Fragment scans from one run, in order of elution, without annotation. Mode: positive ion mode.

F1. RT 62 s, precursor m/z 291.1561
M/Z | RelativeIntensity
261.0987 | 1000
275.1141 | 1000
230.1115 | 876
123.0677 | 712
232.0936 | 680
257.0977 | 673
262.0970 | 549
279.9724 | 503
258.1086 | 490
149.0270 | 464

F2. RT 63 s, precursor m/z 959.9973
M/Z | RelativeIntensity
674.8334 | 1000
958.0406 | 984
791.0197 | 907
353.1898 | 861
196.9833 | 830
487.4130 | 800
356.1647 | 784
202.9926 | 769
796.1253 | 723
564.6752 | 677

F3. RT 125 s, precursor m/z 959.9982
M/Z | RelativeIntensity
856.7447 | 1000
834.8974 | 881
704.3384 | 869
418.8887 | 855
886.4573 | 790
900.9811 | 763
940.9835 | 697
429.1093 | 671
836.3697 | 658
205.0670 | 645

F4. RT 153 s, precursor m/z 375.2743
M/Z | RelativeIntensity
113.0586 | 1000
116.0712 | 904
115.0728 | 859
159.1180 | 851
186.2005 | 640
369.9314 | 588
358.3416 | 579
296.0722 | 561
300.9427 | 535
174.0403 | 509

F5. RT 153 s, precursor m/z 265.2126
M/Z | RelativeIntensity
244.1815 | 1000
235.1747 | 478
256.7119 | 254
198.1536 | 242
207.1620 | 239
179.0015 | 228
183.9352 | 224
247.1288 | 220
117.0467 | 209
224.8762 | 209

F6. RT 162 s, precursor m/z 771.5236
M/Z | RelativeIntensity
595.3914 | 1000
597.3987 | 456
596.3865 | 450
598.3832 | 440
596.4431 | 390
573.4073 | 352
595.0640 | 352
162.1006 | 346
576.7796 | 346
702.0427 | 346

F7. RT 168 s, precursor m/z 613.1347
M/Z | RelativeIntensity
318.0517 | 1000
319.0541 | 209
296.0701 | 134
320.0486 | 117
167.0872 | 90
297.0729 | 53
334.0125 | 53
165.0752 | 50
464.0661 | 44
326.7756 | 43

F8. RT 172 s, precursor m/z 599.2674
M/Z | RelativeIntensity
423.2125 | 1000
363.1906 | 478
424.2148 | 442
275.0392 | 280
416.2177 | 228
116.0738 | 224
241.0762 | 224
182.0461 | 221
309.2339 | 218
133.0981 | 191

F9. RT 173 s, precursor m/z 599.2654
M/Z | RelativeIntensity
423.2143 | 1000
275.0373 | 751
424.2175 | 679
363.1921 | 604
441.2303 | 404
158.9761 | 377
129.0669 | 294
277.0378 | 287
292.0685 | 287
289.0864 | 249

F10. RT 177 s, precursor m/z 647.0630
M/Z | RelativeIntensity
355.9835 | 1000
353.9871 | 962
275.0384 | 597
356.9830 | 473
277.0364 | 273
357.9803 | 251
306.0792 | 233
354.9880 | 233
158.9754 | 158
276.0436 | 148

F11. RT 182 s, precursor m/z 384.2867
M/Z | RelativeIntensity
144.1017 | 1000
354.3092 | 681
285.9490 | 621
277.0372 | 586
362.2842 | 561
157.0520 | 552
341.9959 | 543
256.2596 | 526
267.1955 | 517
309.1814 | 517

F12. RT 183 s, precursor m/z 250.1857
M/Z | RelativeIntensity
184.0714 | 1000
232.0754 | 753
204.0766 | 554
211.1481 | 508
153.0266 | 500
248.1542 | 477
242.2399 | 469
161.1699 | 461
180.1772 | 461
162.1767 | 454

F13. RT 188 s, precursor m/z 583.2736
M/Z | RelativeIntensity
297.1233 | 1000
299.1372 | 178
298.1249 | 128
269.1280 | 101
451.2107 | 85
523.2379 | 75
293.1324 | 72
565.2426 | 68
250.1796 | 63
525.6850 | 63

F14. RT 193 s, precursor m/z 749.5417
M/Z | RelativeIntensity
158.1167 | 1000
591.4418 | 500
573.4066 | 481
116.1038 | 468
398.2916 | 375
555.8268 | 369
186.1487 | 356
434.3004 | 350
400.2961 | 344
649.5440 | 344

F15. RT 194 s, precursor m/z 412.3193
M/Z | RelativeIntensity
306.9919 | 1000
233.1887 | 933
365.0233 | 893
246.0823 | 867
188.1467 | 853
335.2853 | 774
215.1973 | 760
185.1596 | 747
265.1539 | 747
317.2121 | 747

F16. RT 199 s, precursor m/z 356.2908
M/Z | RelativeIntensity
167.0861 | 1000
315.2310 | 886
151.9236 | 823
341.1833 | 797
165.0727 | 722
158.9776 | 696
293.2379 | 696
183.0893 | 684
278.8348 | 684
326.1826 | 658

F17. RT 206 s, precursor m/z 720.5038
M/Z | RelativeIntensity
320.2563 | 1000
321.2606 | 153
317.1354 | 100
423.2095 | 86
266.1982 | 64
424.2124 | 59
280.1387 | 47
195.7761 | 46
322.2780 | 45
406.0005 | 45

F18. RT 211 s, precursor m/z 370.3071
M/Z | RelativeIntensity
368.2751 | 1000
309.2044 | 284
312.2252 | 157
311.2168 | 151
304.8866 | 129
156.8575 | 127
277.0297 | 125
144.1135 | 118
341.2089 | 116
233.2254 | 110

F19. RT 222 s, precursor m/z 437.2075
M/Z | RelativeIntensity
410.0392 | 1000
430.5034 | 844
285.2565 | 831
345.1396 | 766
389.0797 | 766
390.9814 | 766
398.2292 | 753
300.9016 | 740
407.8104 | 740
259.0987 | 727

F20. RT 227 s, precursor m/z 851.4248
M/Z | RelativeIntensity
437.1927 | 1000
438.1957 | 253
807.9943 | 131
453.1628 | 65
439.1965 | 62
771.2148 | 57
775.5468 | 57
185.0813 | 56
503.7551 | 53
804.6581 | 53

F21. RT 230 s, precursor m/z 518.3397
M/Z | RelativeIntensity
184.0730 | 1000
516.3040 | 377
457.2348 | 138
311.2620 | 115
158.9978 | 102
375.4162 | 99
420.2989 | 95
275.8730 | 92
442.5031 | 92
458.2431 | 92

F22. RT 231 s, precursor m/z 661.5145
M/Z | RelativeIntensity
362.2113 | 1000
364.2084 | 389
314.1902 | 237
363.2097 | 184
344.2003 | 182
658.1521 | 105
322.2767 | 103
190.1909 | 100
133.0844 | 97
184.2081 | 97

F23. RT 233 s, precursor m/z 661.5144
M/Z | RelativeIntensity
362.2111 | 1000
364.2106 | 467
363.2144 | 249
344.1990 | 213
314.1936 | 194
365.2119 | 173
282.2816 | 146
300.2860 | 118
301.1570 | 113
280.2586 | 110

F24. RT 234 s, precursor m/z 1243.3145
M/Z | RelativeIntensity
322.2715 | 1000
323.2733 | 451
324.2803 | 108
187.0594 | 58
392.2684 | 55
307.0057 | 54
261.1713 | 53
284.2894 | 52
370.2950 | 50
258.3241 | 49

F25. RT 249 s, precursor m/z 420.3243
M/Z | RelativeIntensity
144.1013 | 1000
127.0740 | 786
417.3264 | 786
295.1967 | 750
326.8477 | 714
188.9252 | 631
319.2102 | 631
281.1418 | 595
335.9815 | 595
277.2194 | 583

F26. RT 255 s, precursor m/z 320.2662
M/Z | RelativeIntensity
233.1095 | 1000
318.3077 | 921
318.2423 | 763
131.0835 | 737
246.8879 | 710
286.2650 | 684
305.6894 | 671
262.8747 | 658
318.0522 | 645
150.1290 | 631

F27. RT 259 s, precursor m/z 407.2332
M/Z | RelativeIntensity
347.1945 | 1000
371.9278 | 816
368.0631 | 793
128.0605 | 735
208.9454 | 690
357.2241 | 690
131.0404 | 678
220.8727 | 655
268.0026 | 655
327.0851 | 609

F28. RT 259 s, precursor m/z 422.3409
M/Z | RelativeIntensity
359.0387 | 1000
111.0789 | 984
295.1864 | 984
207.0202 | 879
213.1157 | 864
419.3488 | 818
174.1401 | 803
244.0672 | 803
358.2099 | 803
95.0854 | 773

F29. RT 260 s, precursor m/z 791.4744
M/Z | RelativeIntensity
407.2209 | 1000
408.2188 | 242
426.2345 | 128
425.2325 | 120
566.3260 | 71
214.9785 | 70
307.2081 | 68
340.6727 | 65
748.1027 | 64
329.8253 | 61

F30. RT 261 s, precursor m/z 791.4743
M/Z | RelativeIntensity
407.2189 | 1000
408.2221 | 290
425.2267 | 129
347.1994 | 101
348.1994 | 70
599.1139 | 68
626.2654 | 67
418.7175 | 64
275.1727 | 62
184.0829 | 60

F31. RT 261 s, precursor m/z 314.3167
M/Z | RelativeIntensity
296.2958 | 1000
297.2915 | 148
278.2853 | 139
303.0448 | 114
252.1297 | 105
267.2930 | 103
271.9218 | 96
298.3119 | 96
312.2639 | 87
235.1157 | 83

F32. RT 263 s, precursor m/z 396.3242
M/Z | RelativeIntensity
337.2386 | 1000
137.1029 | 579
217.1922 | 570
226.9334 | 544
259.0056 | 526
306.8628 | 517
394.3437 | 509
385.1259 | 500
133.0991 | 491
338.2432 | 456

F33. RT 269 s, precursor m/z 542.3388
M/Z | RelativeIntensity
184.0732 | 1000
483.2462 | 572
498.4910 | 371
104.1055 | 281
337.2695 | 251
484.2559 | 194
526.3578 | 182
539.3107 | 172
269.2349 | 118
442.4793 | 114

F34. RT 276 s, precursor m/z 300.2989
M/Z | RelativeIntensity
282.2782 | 1000
283.2791 | 220
284.2917 | 209
254.2848 | 95
283.1734 | 82
217.9786 | 81
264.2722 | 76
161.0991 | 74
232.8515 | 72
266.9287 | 72

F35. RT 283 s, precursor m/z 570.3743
M/Z | RelativeIntensity
184.0717 | 1000
414.1417 | 123
178.1692 | 113
497.3403 | 110
307.3612 | 106
534.7775 | 106
497.8196 | 105
415.2599 | 96
538.9446 | 96
186.0728 | 94

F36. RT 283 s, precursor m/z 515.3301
M/Z | RelativeIntensity
313.2722 | 1000
146.9812 | 704
459.2520 | 370
314.2732 | 214
257.2466 | 143
240.0987 | 137
165.1688 | 127
374.7296 | 105
239.2363 | 96
254.9361 | 90

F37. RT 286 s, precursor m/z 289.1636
M/Z | RelativeIntensity
240.1006 | 1000
233.0910 | 997
184.0739 | 555
275.0417 | 239
177.0254 | 187
154.0349 | 174
158.0409 | 158
185.0812 | 145
231.9358 | 143
249.1221 | 143

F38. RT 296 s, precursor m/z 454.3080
M/Z | RelativeIntensity
313.2723 | 1000
436.2768 | 332
314.2776 | 290
282.2754 | 209
393.2398 | 171
345.2044 | 92
437.2845 | 91
452.3475 | 82
234.8384 | 75
216.0673 | 68

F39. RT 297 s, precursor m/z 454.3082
M/Z | RelativeIntensity
313.2722 | 1000
314.2756 | 492
436.2805 | 260
393.2372 | 193
437.2827 | 125
282.2796 | 82
315.2839 | 63
216.0653 | 57
394.2441 | 54
200.0244 | 53

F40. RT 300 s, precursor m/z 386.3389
M/Z | RelativeIntensity
327.2566 | 1000
335.1251 | 906
104.1089 | 852
252.7936 | 852
361.6559 | 852
228.0437 | 838
265.9709 | 838
280.0587 | 838
338.3121 | 825
374.7147 | 825

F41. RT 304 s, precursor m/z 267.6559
M/Z | RelativeIntensity
184.0743 | 1000
240.0959 | 992
163.0154 | 890
162.9479 | 721
249.2791 | 568
98.9911 | 542
189.0238 | 526
158.0385 | 517
167.0468 | 517
166.0660 | 483

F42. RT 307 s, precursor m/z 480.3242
M/Z | RelativeIntensity
339.2890 | 1000
340.2939 | 509
361.2057 | 120
463.8804 | 101
202.8932 | 100
477.2760 | 96
197.7881 | 89
308.2968 | 82
442.7621 | 81
298.8618 | 79

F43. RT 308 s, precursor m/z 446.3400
M/Z | RelativeIntensity
135.0822 | 1000
418.7663 | 907
388.2479 | 892
282.1266 | 862
336.2950 | 862
386.2161 | 862
408.6984 | 862
444.3375 | 846
152.1738 | 831
366.1454 | 831

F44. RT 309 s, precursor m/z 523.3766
M/Z | RelativeIntensity
184.0728 | 1000
185.0748 | 90
337.2726 | 78
521.3327 | 43
505.3614 | 42
504.3374 | 39
520.3430 | 33
137.8283 | 32
164.1129 | 32
290.9358 | 32

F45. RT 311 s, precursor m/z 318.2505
M/Z | RelativeIntensity
316.2277 | 1000
272.9694 | 736
270.2317 | 678
213.9559 | 632
219.9482 | 632
256.0112 | 609
301.2087 | 609
306.3405 | 598
192.9580 | 575
285.8245 | 575

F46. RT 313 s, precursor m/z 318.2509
M/Z | RelativeIntensity
316.2186 | 1000
240.0998 | 451
298.3138 | 373
288.2714 | 363
205.8938 | 326
140.9522 | 321
272.1907 | 316
289.1367 | 285
257.9980 | 269
145.0177 | 264

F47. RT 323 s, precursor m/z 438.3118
M/Z | RelativeIntensity
266.2831 | 1000
420.2930 | 791
267.2801 | 628
284.2921 | 531
400.2086 | 316
137.0052 | 306
155.0117 | 306
179.1293 | 301
297.2785 | 296
421.2878 | 291

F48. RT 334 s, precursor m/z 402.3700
M/Z | RelativeIntensity
283.2612 | 1000
400.3419 | 541
284.2646 | 233
284.8333 | 202
372.9993 | 178
270.9714 | 172
237.9921 | 167
281.1853 | 156
377.6783 | 154
211.1483 | 149

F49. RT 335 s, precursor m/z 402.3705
M/Z | RelativeIntensity
400.3420 | 1000
283.2624 | 869
284.2646 | 265
399.3304 | 147
381.2708 | 108
258.9738 | 106
382.0948 | 105
400.2517 | 103
120.0992 | 101
248.9839 | 101

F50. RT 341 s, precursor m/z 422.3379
M/Z | RelativeIntensity
363.2491 | 1000
364.2531 | 286
365.2669 | 168
366.2866 | 160
384.1900 | 144
419.2513 | 133
321.1363 | 131
354.6607 | 126
357.2281 | 124
325.9134 | 122

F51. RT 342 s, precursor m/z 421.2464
M/Z | RelativeIntensity
363.2500 | 1000
221.0562 | 419
364.2542 | 280
409.2820 | 244
382.8962 | 236
321.1445 | 233
364.8372 | 229
254.1397 | 219
277.0372 | 219
291.1499 | 219

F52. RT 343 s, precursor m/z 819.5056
M/Z | RelativeIntensity
421.2304 | 1000
422.2354 | 282
321.1415 | 191
422.3272 | 159
363.2476 | 134
423.2354 | 94
384.2560 | 68
424.2764 | 59
355.2190 | 56
322.1418 | 53

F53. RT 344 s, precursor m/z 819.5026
M/Z | RelativeIntensity
421.2339 | 1000
422.2362 | 321
321.1440 | 137
422.3232 | 126
184.0729 | 69
423.2325 | 68
424.2441 | 65
265.1863 | 60
145.0800 | 59
145.9993 | 59

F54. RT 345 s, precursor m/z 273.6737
M/Z | RelativeIntensity
104.1069 | 1000
184.0711 | 917
162.9466 | 867
246.1541 | 608
158.9769 | 567
166.9644 | 567
107.0896 | 550
180.9590 | 525
133.0682 | 517
198.9617 | 500

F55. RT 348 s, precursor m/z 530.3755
M/Z | RelativeIntensity
472.2848 | 1000
473.2706 | 780
528.3416 | 771
471.2848 | 712
146.9818 | 678
469.2753 | 361
389.3011 | 327
320.2599 | 317
281.1987 | 307
350.7266 | 283

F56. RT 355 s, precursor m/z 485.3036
M/Z | RelativeIntensity
313.2732 | 1000
314.2769 | 394
315.2772 | 110
449.2638 | 103
393.2448 | 90
450.2849 | 76
467.2750 | 69
173.0219 | 56
229.0484 | 53
247.0564 | 52

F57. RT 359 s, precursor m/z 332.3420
M/Z | RelativeIntensity
240.2691 | 1000
330.2467 | 622
330.2987 | 423
195.7676 | 286
291.9515 | 286
103.1005 | 276
206.1938 | 276
146.0522 | 260
214.9114 | 255
202.9471 | 250

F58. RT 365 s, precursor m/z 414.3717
M/Z | RelativeIntensity
266.2694 | 1000
149.9389 | 984
340.7056 | 952
412.3690 | 937
284.9371 | 921
347.8891 | 889
251.9749 | 873
129.9971 | 858
346.2287 | 825
356.1418 | 825

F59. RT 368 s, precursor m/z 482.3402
M/Z | RelativeIntensity
341.3029 | 1000
313.2709 | 210
420.2085 | 203
342.3130 | 180
402.1967 | 129
148.9879 | 100
337.2113 | 97
240.0742 | 92
285.2831 | 86
393.0173 | 86

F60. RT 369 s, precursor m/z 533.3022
M/Z | RelativeIntensity
195.0027 | 1000
111.1155 | 347
301.1443 | 337
339.2829 | 289
107.0875 | 245
418.0704 | 245
268.9642 | 235
175.1023 | 211
260.8403 | 208
448.2336 | 201

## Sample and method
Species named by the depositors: Homo sapiens
MS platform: maXis
Preparation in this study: Samples extracted with ethyl acetate or methanol; analysed by LC-MS/MS on a maXis qTOF instrument.
Extract: methanol
Clinical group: cystic fibrosis
Study: Lung cysticFibrosis tandemMS
